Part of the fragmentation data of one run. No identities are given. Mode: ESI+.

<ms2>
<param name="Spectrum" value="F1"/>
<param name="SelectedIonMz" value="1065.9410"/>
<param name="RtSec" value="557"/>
<peak_mz>391.2839 640.6268 1048.8755 675.6647 1048.8458 282.2755 641.5937 167.0337 149.0239 649.6483 643.6151 675.6293 261.1480 310.3062 902.7086 768.6207 767.6102 675.5550</peak_mz>
<rel_int>100 68 30 24 15 13 12 10 10 9 9 7 6 5 4 4 4 4</rel_int>
</ms2>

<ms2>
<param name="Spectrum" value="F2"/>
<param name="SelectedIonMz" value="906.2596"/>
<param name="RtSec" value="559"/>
<peak_mz>906.2592 429.0891 355.0708 341.0186 281.0496 221.0844 184.0734 503.1075 295.1059 207.0334 415.0356 889.2177 651.1396 266.9980 400.9834 489.0504</peak_mz>
<rel_int>100 18 11 5 4 3 2 2 1 1 1 1 1 1 1 1</rel_int>
</ms2>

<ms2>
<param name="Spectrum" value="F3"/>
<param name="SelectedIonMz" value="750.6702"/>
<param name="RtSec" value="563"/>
<peak_mz>750.6704 88.1132 453.3922 533.4555 561.4850 505.4273 477.3955 575.5033 519.4387 732.7133 491.4094 493.4228 733.6323 547.4703 507.4347 467.4132 465.3909 463.3780</peak_mz>
<rel_int>100 14 8 6 5 4 4 4 4 3 3 2 2 2 2 2 1 1</rel_int>
</ms2>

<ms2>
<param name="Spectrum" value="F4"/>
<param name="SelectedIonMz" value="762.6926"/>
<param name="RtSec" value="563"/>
<peak_mz>575.5031 489.3933 521.4552 465.3928 519.4397 463.3776 547.4703 545.4562 184.0728 603.5316 467.4105 745.6359 577.5189 517.4222 313.2723 491.4071 339.2909 573.4909</peak_mz>
<rel_int>100 53 47 42 38 20 19 16 15 10 9 9 9 8 4 4 3 3</rel_int>
</ms2>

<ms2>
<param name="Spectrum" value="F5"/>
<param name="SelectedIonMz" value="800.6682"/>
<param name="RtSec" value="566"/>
<peak_mz>800.6629 479.4088 718.6058 543.4396 782.7367 783.6425 257.2129 184.0718 545.4439 583.4564 502.4932 520.5078 203.1816 717.5939 559.4543 287.2275 269.2175 518.4933</peak_mz>
<rel_int>100 18 18 12 6 5 5 4 3 2 2 2 2 2 2 1 1 1</rel_int>
</ms2>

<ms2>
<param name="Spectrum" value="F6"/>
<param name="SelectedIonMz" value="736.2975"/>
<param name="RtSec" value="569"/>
<peak_mz>519.4427 439.3791 701.5679 495.4408 463.3704 431.2789 719.6007 257.2168 701.6260 683.5720 611.2531 551.4861 74.0965 465.3777 676.2283 671.3519 575.5074 551.5160</peak_mz>
<rel_int>100 58 35 20 15 12 8 7 7 6 5 5 5 4 4 4 4 4</rel_int>
</ms2>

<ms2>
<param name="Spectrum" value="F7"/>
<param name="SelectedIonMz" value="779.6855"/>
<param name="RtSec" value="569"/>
<peak_mz>779.6832 59.0638 744.6195 474.3306 221.0484 762.6374 726.6141 473.3284 222.0486 462.2921 743.4589</peak_mz>
<rel_int>100 12 11 3 1 1 1 1 1 1 1</rel_int>
</ms2>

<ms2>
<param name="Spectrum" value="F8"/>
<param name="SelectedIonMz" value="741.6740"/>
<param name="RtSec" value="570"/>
<peak_mz>741.6680 524.4648 523.4648 441.3837 580.5327 442.3859 522.4539 466.3981 497.4444 467.4001 496.4420 440.3783 468.3998 579.5242 498.4584 521.4589 439.3739 494.4254</peak_mz>
<rel_int>100 17 15 13 10 10 9 8 7 7 6 6 6 5 3 3 2 2</rel_int>
</ms2>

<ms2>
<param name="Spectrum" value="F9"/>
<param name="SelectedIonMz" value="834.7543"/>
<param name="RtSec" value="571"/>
<peak_mz>834.7483 88.1135 575.5037 603.5339 184.0728 88.0756 832.0792</peak_mz>
<rel_int>100 55 12 2 1 1 1</rel_int>
</ms2>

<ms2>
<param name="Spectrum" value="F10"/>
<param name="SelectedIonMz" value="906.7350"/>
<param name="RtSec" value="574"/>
<peak_mz>906.7280 846.6142 184.0699 846.6616 633.4967 355.0668 429.0910 617.5191 889.7038 430.0900 871.7726 862.5679 848.6693 430.0795 821.6597 59.0644 591.4974 769.6302</peak_mz>
<rel_int>100 7 4 3 3 3 3 2 2 2 2 2 2 1 1 1 1 1</rel_int>
</ms2>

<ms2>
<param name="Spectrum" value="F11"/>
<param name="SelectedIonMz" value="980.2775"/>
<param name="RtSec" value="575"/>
<peak_mz>980.2745 963.7250 429.0870 503.1070 281.0511 355.0687 341.0179 221.0846 655.4941 415.0371 291.2316 963.2462 295.1023 895.6783 207.0311 369.1223 147.0648</peak_mz>
<rel_int>100 26 11 9 7 7 4 3 3 2 2 1 1 1 1 1 1</rel_int>
</ms2>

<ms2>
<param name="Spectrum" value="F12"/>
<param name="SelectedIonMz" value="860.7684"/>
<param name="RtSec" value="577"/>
<peak_mz>860.7626 88.1130 549.4878 601.5182 843.7036 575.5046 759.5683 603.5358 88.0764 59.0626</peak_mz>
<rel_int>100 25 12 3 2 1 1 1 1 1</rel_int>
</ms2>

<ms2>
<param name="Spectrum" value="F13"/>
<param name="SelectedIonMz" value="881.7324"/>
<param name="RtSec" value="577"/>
<peak_mz>881.7242 821.6617 796.6511 823.6677 184.0722 59.0629 794.6019 519.4433 599.5123 577.5172 864.6799 823.7018 576.5090 185.0767</peak_mz>
<rel_int>100 14 8 5 5 3 2 1 1 1 1 1 1 1</rel_int>
</ms2>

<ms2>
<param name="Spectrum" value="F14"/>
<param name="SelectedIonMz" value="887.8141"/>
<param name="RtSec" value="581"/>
<peak_mz>576.5038 575.5021 870.7227 88.1136 89.1164 614.4848 578.5235 786.5908 590.4878 872.6826 589.4695 613.4744</peak_mz>
<rel_int>100 45 30 30 4 3 3 3 2 2 1 1</rel_int>
</ms2>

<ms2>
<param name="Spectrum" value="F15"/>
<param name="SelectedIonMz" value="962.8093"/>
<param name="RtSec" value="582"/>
<peak_mz>962.7963 88.1137 651.5334 927.8062 945.7645 927.7559 575.5176 601.5116 945.8093 239.1006 746.6506 945.7422 945.6896 625.4938 745.6359 615.4781 599.5178 240.1298</peak_mz>
<rel_int>100 13 8 4 3 2 2 2 2 2 1 1 1 1 1 1 1 1</rel_int>
</ms2>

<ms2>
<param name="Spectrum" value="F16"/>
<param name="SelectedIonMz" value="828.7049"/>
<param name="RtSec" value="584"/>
<peak_mz>828.6985 746.6345 507.4387 571.4744 599.5013 546.5262 184.0725 745.6359 521.4497 811.6795 544.4916 285.2430 585.5012 810.7767 645.4704 811.6572 810.7404 575.4988</peak_mz>
<rel_int>100 35 13 6 4 3 3 3 3 2 2 2 2 2 2 2 2 2</rel_int>
</ms2>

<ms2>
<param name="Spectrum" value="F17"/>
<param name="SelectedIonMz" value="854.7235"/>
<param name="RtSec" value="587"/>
<peak_mz>854.7136 772.6478 533.4583 847.6795 837.7026 611.5070 625.5248 184.0731 509.4551 547.4633 555.4335 601.5126 771.6478 339.2875 550.5428 836.8052 819.6614 597.4852</peak_mz>
<rel_int>100 23 11 6 4 4 4 4 4 3 3 2 2 2 2 2 2 2</rel_int>
</ms2>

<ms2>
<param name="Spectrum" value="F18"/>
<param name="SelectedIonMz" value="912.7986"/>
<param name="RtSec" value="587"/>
<peak_mz>912.7949 88.1133 601.5181 603.5324 895.7365 577.5143 613.4835 625.5164 575.5028 909.8635 339.2856 88.0764</peak_mz>
<rel_int>100 17 17 11 6 2 1 1 1 1 1 1</rel_int>
</ms2>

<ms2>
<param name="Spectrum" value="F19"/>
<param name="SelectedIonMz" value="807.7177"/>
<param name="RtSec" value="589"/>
<peak_mz>807.7137 797.6609 184.0728 59.0631 549.4902 772.7745 575.4948 624.5738 797.6957 519.4496 579.5294 607.5329 601.5051 564.5063 519.4304 789.7864 720.5378 590.5049</peak_mz>
<rel_int>100 10 7 6 2 2 2 1 1 1 1 1 1 1 1 1 1 1</rel_int>
</ms2>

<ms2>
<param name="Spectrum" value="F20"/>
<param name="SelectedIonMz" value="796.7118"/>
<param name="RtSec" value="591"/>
<peak_mz>796.7173 498.4506 522.4440 578.5128 497.4438 521.4440 579.5187 499.4499 523.4515 577.5054 496.4430 520.4467 495.4326 576.5018 184.0731 551.4872 552.4932 553.4960</peak_mz>
<rel_int>100 11 11 9 9 9 8 6 6 6 5 4 4 3 2 2 2 2</rel_int>
</ms2>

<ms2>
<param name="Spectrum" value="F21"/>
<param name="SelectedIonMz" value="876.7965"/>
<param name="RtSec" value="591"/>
<peak_mz>876.7955 102.1287 74.0981 789.6129 761.5825 101.1098 184.0723 603.5228 603.5566 577.5202 100.1116 761.5626 788.6127 75.1016 60.0842 570.4639</peak_mz>
<rel_int>100 29 6 3 1 1 1 1 1 1 1 1 1 1 1 1</rel_int>
</ms2>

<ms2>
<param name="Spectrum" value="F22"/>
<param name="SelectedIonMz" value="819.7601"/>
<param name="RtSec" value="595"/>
<peak_mz>602.5212 576.5056 522.4585 520.4433 546.4589 521.4554 519.4401 575.5024 802.6976 524.4745 578.5212 601.5181 574.4904 545.4556 523.4711 604.5365 577.5180 573.4869</peak_mz>
<rel_int>100 99 95 88 71 57 53 41 40 38 37 36 35 35 21 20 15 14</rel_int>
</ms2>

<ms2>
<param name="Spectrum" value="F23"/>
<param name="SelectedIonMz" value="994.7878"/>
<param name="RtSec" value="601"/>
<peak_mz>994.7897 116.1442 429.3702 649.5165 445.3654 601.5247 445.3832 649.4774 600.5161 215.1740 941.6602 289.2835 265.2491 115.0891 88.1142 695.4764 647.5106 601.4953</peak_mz>
<rel_int>100 52 47 32 10 4 4 3 3 2 2 2 2 2 1 1 1 1</rel_int>
</ms2>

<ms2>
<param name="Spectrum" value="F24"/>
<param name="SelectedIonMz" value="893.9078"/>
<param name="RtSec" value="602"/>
<peak_mz>116.1437 828.6478 88.1132 117.1465 858.7069 876.7841 577.5015 806.5577 893.8998 620.5331 578.5201 876.7501 521.4482 89.1164 594.5062 602.5314 495.4368 117.1039</peak_mz>
<rel_int>100 16 15 12 12 9 7 7 6 6 6 5 5 5 4 4 4 4</rel_int>
</ms2>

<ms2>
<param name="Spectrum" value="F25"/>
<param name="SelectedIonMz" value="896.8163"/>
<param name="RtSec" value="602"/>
<peak_mz>599.5001 879.7402 601.5157 597.4854 861.7321 261.2212 337.2736 339.2896 263.2369 603.5323 575.5030 623.5012 317.2476 893.8895 243.2111 265.2527 573.4866 523.4514</peak_mz>
<rel_int>100 98 84 80 14 10 6 5 5 4 4 4 4 3 3 3 2 2</rel_int>
</ms2>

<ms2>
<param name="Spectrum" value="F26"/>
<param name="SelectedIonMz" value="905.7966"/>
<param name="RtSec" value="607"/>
<peak_mz>102.1291 103.1320 601.5175 623.5046 74.0990 625.5172 287.2322 578.5159 429.0926 818.7010 103.0871 902.9166 313.2569 341.0225 355.0670 101.1094</peak_mz>
<rel_int>100 12 8 6 4 3 2 2 2 2 2 2 2 2 2 2</rel_int>
</ms2>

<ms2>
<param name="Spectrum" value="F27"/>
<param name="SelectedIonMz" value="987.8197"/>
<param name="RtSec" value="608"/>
<peak_mz>987.8155 927.6915 902.7224 929.7401 601.5110 970.8406 59.0644 928.6942 132.1371 900.7501 688.6063 886.7326 604.5381 549.4912 623.5024 951.7226 943.6987 625.5051</peak_mz>
<rel_int>100 75 22 19 7 5 4 4 4 3 3 3 3 2 2 2 2 2</rel_int>
</ms2>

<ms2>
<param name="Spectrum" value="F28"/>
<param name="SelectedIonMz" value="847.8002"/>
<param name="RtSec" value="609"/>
<peak_mz>574.4890 548.4737 604.5355 550.4892 602.5204 547.4710 573.4865 549.4857 552.5056 830.7294 603.5330 576.5050 601.5172 551.5015 575.5012 578.5198 812.7184 339.2886</peak_mz>
<rel_int>100 100 90 84 79 60 51 48 38 38 36 35 33 21 16 13 9 7</rel_int>
</ms2>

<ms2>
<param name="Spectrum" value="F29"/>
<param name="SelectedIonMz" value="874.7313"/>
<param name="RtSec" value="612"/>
<peak_mz>577.5092 601.5091 576.5056 857.7482 600.5057 575.4979 579.5248 574.4919 578.5221 599.5034 602.5212 839.7377 573.4874 603.5249 263.2362 261.2220 871.9775 262.2254</peak_mz>
<rel_int>100 96 91 89 85 65 37 35 34 26 18 13 11 8 5 4 4 3</rel_int>
</ms2>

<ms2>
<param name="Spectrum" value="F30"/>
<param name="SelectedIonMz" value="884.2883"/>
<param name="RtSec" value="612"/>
<peak_mz>866.8344 563.5021 577.5164 884.2842 877.7282 867.7503 580.8322 611.5056 585.4808 611.8785 579.8154 264.2697 601.5189 612.8839 597.4913 339.2964 313.2755 625.5101</peak_mz>
<rel_int>100 86 65 53 44 30 24 19 19 19 18 17 12 10 10 9 9 7</rel_int>
</ms2>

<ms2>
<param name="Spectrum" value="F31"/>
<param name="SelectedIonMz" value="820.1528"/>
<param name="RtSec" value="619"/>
<peak_mz>521.4521 547.4717 575.4871 520.4415 523.4668 521.4750 603.5070 603.5486 575.5119 88.1092 603.5295 577.5084 523.4801 520.5300</peak_mz>
<rel_int>100 68 32 30 24 24 13 13 13 10 10 9 6 6</rel_int>
</ms2>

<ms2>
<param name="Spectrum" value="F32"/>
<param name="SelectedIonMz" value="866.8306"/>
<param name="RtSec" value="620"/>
<peak_mz>88.1133 623.5142 575.5112 579.5493 765.6103 549.4814 60.0881 59.0615</peak_mz>
<rel_int>100 89 57 38 29 6 6 6</rel_int>
</ms2>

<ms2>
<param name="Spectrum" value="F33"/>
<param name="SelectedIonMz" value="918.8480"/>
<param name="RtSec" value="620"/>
<peak_mz>918.8428 613.8898 614.8944 88.1137 612.8815 615.8961</peak_mz>
<rel_int>100 67 49 38 5 2</rel_int>
</ms2>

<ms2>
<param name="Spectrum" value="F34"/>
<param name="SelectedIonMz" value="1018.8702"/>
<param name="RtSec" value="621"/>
<peak_mz>1018.8755 958.7384 958.6924 918.3563 116.1449 1001.7242 854.7181 88.1142 918.3413 1001.6702 575.5062 603.5382 1001.6981 974.6871 854.7573 130.1596 958.7648 161.0926</peak_mz>
<rel_int>100 36 11 11 11 10 9 8 7 7 7 6 5 4 4 3 2 1</rel_int>
</ms2>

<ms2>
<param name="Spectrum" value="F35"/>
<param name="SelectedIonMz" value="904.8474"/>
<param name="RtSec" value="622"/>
<peak_mz>604.5287 605.5339 603.5247 606.5441 607.5474 887.7837 602.5198 601.5133 869.7877 647.5001 265.2466</peak_mz>
<rel_int>100 86 68 40 26 25 23 4 3 2 2</rel_int>
</ms2>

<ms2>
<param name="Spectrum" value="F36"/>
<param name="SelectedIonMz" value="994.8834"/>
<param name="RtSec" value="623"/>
<peak_mz>994.8773 88.1136 102.1291 88.0769 102.1339</peak_mz>
<rel_int>100 17 1 1 1</rel_int>
</ms2>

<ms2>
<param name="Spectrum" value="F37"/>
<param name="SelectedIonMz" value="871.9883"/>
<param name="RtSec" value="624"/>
<peak_mz>784.5862 574.5880 576.5079 574.4984 572.5514 575.4849 598.4923 572.5953 184.0721</peak_mz>
<rel_int>100 57 43 43 43 29 15 14 8</rel_int>
</ms2>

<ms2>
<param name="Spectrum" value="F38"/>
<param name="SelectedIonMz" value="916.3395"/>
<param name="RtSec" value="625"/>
<peak_mz>916.3367 611.8780 612.8846 613.8906 610.8725 614.8945 913.4064</peak_mz>
<rel_int>100 67 63 32 10 4 1</rel_int>
</ms2>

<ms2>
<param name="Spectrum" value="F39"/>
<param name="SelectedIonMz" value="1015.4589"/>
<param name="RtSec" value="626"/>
<peak_mz>116.1438 1015.4715 955.7259 933.8079 955.7682 955.7020 998.8401 1015.4485 610.8747 132.1407 117.1484 716.6168 957.7963 956.7338 102.1282 905.7403 905.7700 742.6516</peak_mz>
<rel_int>100 48 28 19 19 14 13 10 9 7 7 6 6 6 5 4 4 4</rel_int>
</ms2>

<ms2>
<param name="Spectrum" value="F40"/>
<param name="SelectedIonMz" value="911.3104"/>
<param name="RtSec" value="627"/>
<peak_mz>911.3040 606.8536 607.8497 609.8693 608.8588 610.8742 601.5181 603.5322 611.8822 599.5007 627.5386 612.8939 605.5531 605.8392 577.5125 883.7891 883.7611 900.7825</peak_mz>
<rel_int>100 19 17 17 17 12 11 9 9 7 7 6 5 4 4 3 2 1</rel_int>
</ms2>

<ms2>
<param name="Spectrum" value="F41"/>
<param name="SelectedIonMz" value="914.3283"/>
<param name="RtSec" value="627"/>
<peak_mz>914.3263 610.8724 609.8621 611.8770 612.8860 613.8941 615.5309 617.5475 608.8573 895.8572 601.5168 897.7866 896.8759 592.5363 634.6424 614.8952 632.6268 610.9196</peak_mz>
<rel_int>100 30 30 18 11 4 4 4 3 3 3 3 3 2 2 1 1 1</rel_int>
</ms2>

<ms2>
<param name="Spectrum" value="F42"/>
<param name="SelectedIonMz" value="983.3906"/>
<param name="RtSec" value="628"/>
<peak_mz>983.3796 430.0925 429.0956 221.0838 100.1138 281.0500 603.5419 357.0724 966.2413 505.1136 504.1148 283.0540 355.0617 341.0251 74.0986 415.0342 356.0583 342.0307</peak_mz>
<rel_int>100 67 67 55 55 51 46 44 43 42 42 35 35 34 34 28 26 26</rel_int>
</ms2>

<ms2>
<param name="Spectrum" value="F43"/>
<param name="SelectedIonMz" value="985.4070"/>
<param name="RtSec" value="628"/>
<peak_mz>985.4105 102.1291 88.1114 855.7195 431.0809 103.0915 371.1262 100.1094 221.0867</peak_mz>
<rel_int>100 22 16 5 4 4 3 2 1</rel_int>
</ms2>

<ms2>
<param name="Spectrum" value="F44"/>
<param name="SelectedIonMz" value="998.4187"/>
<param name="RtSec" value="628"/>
<peak_mz>88.1139 998.4155 116.1434 89.1161 102.1293 604.5410 855.7443 88.0786</peak_mz>
<rel_int>100 80 31 17 14 13 11 5</rel_int>
</ms2>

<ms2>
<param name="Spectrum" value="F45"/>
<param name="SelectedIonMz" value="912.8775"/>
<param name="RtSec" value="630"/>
<peak_mz>632.6337 894.8587 912.8710 830.7266 591.5344 895.7642 608.8556 609.8675 264.2707 614.6243 630.6115 610.8753 613.5135 565.5261 625.5150 895.8007 544.5032 611.8807</peak_mz>
<rel_int>100 33 32 30 29 23 16 14 13 13 13 12 12 11 11 10 9 9</rel_int>
</ms2>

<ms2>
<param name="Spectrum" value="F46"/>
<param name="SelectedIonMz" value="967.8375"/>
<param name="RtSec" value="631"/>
<peak_mz>882.7598 967.8467 908.6871 593.5106 552.5081 551.5018 885.7900 950.8364 602.5155 59.0616 600.4974 594.5081 907.7451 881.7430 880.7258 907.6471 950.7333 603.5380</peak_mz>
<rel_int>100 92 10 6 5 5 5 5 4 4 4 4 4 3 3 3 2 2</rel_int>
</ms2>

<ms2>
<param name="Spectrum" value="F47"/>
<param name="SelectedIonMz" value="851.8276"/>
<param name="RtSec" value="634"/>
<peak_mz>578.5212 552.5050 577.5175 551.5021 550.4910 606.5519 549.4849 834.7563 605.5452 239.2364 580.5346</peak_mz>
<rel_int>100 63 52 31 4 4 2 2 2 1 1</rel_int>
</ms2>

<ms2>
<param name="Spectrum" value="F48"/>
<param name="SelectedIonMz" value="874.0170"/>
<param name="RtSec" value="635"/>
<peak_mz>576.5029 600.5053 786.5906 575.5051 578.5201 758.5722 856.7282 574.6025 577.4871 856.8568 574.5038 602.5103 604.5405 184.0726 600.6003 786.6357 252.2643 599.5155</peak_mz>
<rel_int>100 78 59 45 41 35 31 25 24 23 23 21 19 18 15 13 12 10</rel_int>
</ms2>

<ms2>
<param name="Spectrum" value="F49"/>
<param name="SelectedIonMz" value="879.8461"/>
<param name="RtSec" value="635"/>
<peak_mz>579.5250 580.5285 605.5410 578.5204 606.5445 604.5374 577.5143 581.5386 582.5442 603.5338 576.5038 862.7796 575.5005 876.9943 266.2555 265.2504</peak_mz>
<rel_int>100 80 67 64 60 33 24 13 9 8 7 7 2 2 2 1</rel_int>
</ms2>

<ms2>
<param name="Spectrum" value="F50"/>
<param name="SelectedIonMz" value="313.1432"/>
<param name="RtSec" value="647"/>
<peak_mz>149.0221 91.0552 313.1411 205.0840 212.1494 211.1289 239.0695 121.0306 226.1530 183.1488 88.1103 74.1006</peak_mz>
<rel_int>100 80 35 25 5 4 4 3 2 2 1 1</rel_int>
</ms2>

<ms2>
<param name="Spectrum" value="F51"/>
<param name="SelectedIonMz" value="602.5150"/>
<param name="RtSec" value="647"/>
<peak_mz>602.5194 88.1125 416.2498 417.2630 417.2416 133.0830 179.1114 89.0708 177.1091</peak_mz>
<rel_int>100 46 4 4 3 2 2 1 1</rel_int>
</ms2>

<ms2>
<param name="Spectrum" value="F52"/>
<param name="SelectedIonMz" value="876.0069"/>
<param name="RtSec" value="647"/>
<peak_mz>602.5203 578.5222 576.5078 601.5148 577.5137 575.5014 858.7601 603.5322 840.7507 858.8770 788.5991 760.5782 579.5220 263.2379 265.2590 578.5729 313.2737 604.5319</peak_mz>
<rel_int>100 88 87 42 42 40 18 10 9 9 6 5 4 4 4 4 3 3</rel_int>
</ms2>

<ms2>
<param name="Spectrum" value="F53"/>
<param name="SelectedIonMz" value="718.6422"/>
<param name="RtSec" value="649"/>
<peak_mz>369.3521 718.6428 603.5309 397.3787 184.0743 701.6460 215.1891 701.5562 189.1664 273.2588 577.4941 233.2251 243.2024 147.1229 203.1783 287.2719 257.2251 219.2030</peak_mz>
<rel_int>100 47 9 6 6 3 3 2 2 2 2 2 2 2 2 2 1 1</rel_int>
</ms2>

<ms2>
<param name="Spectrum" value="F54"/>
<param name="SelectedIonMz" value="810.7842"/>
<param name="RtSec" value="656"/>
<peak_mz>750.5769 537.5237 184.0729 810.7854 370.3564 369.3556 793.7637 593.5898 381.2343 551.5040 321.2110 565.5543 382.2366 627.5231 751.5244 749.5872 749.5646 768.5751</peak_mz>
<rel_int>100 81 53 41 19 18 10 8 7 7 7 6 6 4 4 4 4 3</rel_int>
</ms2>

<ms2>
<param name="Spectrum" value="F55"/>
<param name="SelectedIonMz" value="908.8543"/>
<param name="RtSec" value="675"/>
<peak_mz>908.8618 635.5971 607.5641 551.5026 523.4714 663.6327 579.5330 691.6550 495.4455 608.5703 609.5732 605.5454 905.9558 606.5361 649.6111</peak_mz>
<rel_int>100 31 18 12 8 6 5 5 2 1 1 1 1 1 1</rel_int>
</ms2>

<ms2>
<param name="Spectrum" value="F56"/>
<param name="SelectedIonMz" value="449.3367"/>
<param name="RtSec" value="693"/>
<peak_mz>449.3409 59.0635 88.1133 367.2151 368.3417 366.2390 366.1808 329.0034 414.3200 414.3467 366.2136 284.8853 431.4282 89.1185 102.1253 407.1901 386.3445 389.1964</peak_mz>
<rel_int>100 37 4 3 2 2 2 2 2 2 2 1 1 1 1 1 1 1</rel_int>
</ms2>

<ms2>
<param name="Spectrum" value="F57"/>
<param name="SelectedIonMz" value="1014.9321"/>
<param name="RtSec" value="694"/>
<peak_mz>1014.9413 601.5170 715.6581 717.6747 997.9114 629.5513 713.6489 687.6331 691.6640 689.6423 453.4298 263.2361</peak_mz>
<rel_int>100 20 20 19 4 1 1 1 1 1 1 1</rel_int>
</ms2>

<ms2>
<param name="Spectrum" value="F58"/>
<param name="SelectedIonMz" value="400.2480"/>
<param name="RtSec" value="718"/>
<peak_mz>88.1134 400.2497 383.2810 271.1540 74.0981 382.3201 102.1290 383.2274 365.3424 341.1815 88.0787 103.0404</peak_mz>
<rel_int>100 47 8 6 3 3 2 2 2 1 1 1</rel_int>
</ms2>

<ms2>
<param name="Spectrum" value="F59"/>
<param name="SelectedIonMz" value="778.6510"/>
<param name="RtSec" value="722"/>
<peak_mz>743.6192 778.6575 473.3274 221.0476 761.6293 116.1440 725.6068 461.2905 237.0433 760.6450 713.5714 491.3344 731.5892 193.0171 489.3235 209.0109 701.5688 593.3672</peak_mz>
<rel_int>100 88 31 19 14 14 10 7 4 4 3 3 3 3 3 2 2 2</rel_int>
</ms2>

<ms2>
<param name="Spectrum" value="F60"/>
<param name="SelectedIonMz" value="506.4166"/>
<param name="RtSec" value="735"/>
<peak_mz>116.1436 506.4213 88.1136 74.0984 102.1291</peak_mz>
<rel_int>100 26 13 2 1</rel_int>
</ms2>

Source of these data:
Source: Homo sapiens
Material: postmortem serum
Clinical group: Sudden Infant Death Syndrome
Method: positive mode
Dataset: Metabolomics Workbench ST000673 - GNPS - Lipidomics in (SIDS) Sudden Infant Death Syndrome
